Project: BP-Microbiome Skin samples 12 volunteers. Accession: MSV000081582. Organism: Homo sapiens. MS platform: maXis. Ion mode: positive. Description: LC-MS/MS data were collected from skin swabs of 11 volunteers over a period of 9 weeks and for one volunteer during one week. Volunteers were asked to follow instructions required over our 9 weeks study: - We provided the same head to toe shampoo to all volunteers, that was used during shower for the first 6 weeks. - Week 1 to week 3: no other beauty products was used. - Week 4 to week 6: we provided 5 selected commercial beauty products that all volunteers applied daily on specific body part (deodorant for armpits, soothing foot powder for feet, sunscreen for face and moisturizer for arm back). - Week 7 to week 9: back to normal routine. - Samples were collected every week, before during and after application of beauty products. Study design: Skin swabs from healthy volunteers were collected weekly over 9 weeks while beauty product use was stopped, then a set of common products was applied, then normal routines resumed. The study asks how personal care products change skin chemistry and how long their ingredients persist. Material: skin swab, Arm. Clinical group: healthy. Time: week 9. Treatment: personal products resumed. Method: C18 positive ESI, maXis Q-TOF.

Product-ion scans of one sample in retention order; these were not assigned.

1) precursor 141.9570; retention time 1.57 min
78.096 78
82.025 700
83.022 597
97.059 558
97.100 714
100.946 480
105.939 753
113.966 700
124.021 779
124.955 597
125.094 999
139.979 675

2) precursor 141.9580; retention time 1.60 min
84.964 442
109.039 460
125.092 999

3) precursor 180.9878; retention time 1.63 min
97.966 410
124.052 487
141.956 999
142.075 51
145.956 572
159.969 948
162.006 427
163.111 393
169.051 401
177.976 538

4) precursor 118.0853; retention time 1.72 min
99.041 564
118.086 999

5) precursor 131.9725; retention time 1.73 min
97.026 420
109.035 613
112.017 529
113.965 974
115.087 462
131.974 999

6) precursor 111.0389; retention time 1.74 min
79.016 641
87.001 479
88.021 999
95.997 268
96.108 211
98.879 114
99.014 666
99.067 154
99.123 81

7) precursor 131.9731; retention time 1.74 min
86.023 566
97.028 608
99.012 463
101.036 752
109.016 659
110.025 639
111.035 690
112.016 886
113.961 999
116.969 453
131.972 536

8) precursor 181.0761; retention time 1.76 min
89.939 531
97.968 574
98.049 74
110.964 787
113.860 637
113.961 999
124.043 531
130.963 787
131.971 425
133.033 616
139.965 446
139.986 956
141.955 627
143.958 659
155.127 637
159.965 807
162.008 616
163.004 595
164.099 446
177.977 170

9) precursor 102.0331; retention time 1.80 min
79.018 631
84.960 561
88.022 999
97.030 780
100.035 622

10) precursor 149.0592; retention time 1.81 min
127.519 999
149.056 729

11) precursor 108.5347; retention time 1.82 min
90.946 450
96.012 999
99.093 221
99.878 84

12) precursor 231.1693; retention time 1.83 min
172.945 835
197.087 656
197.109 701
197.190 149
198.110 999
213.092 701
213.115 656
213.144 835
213.963 671
226.210 492
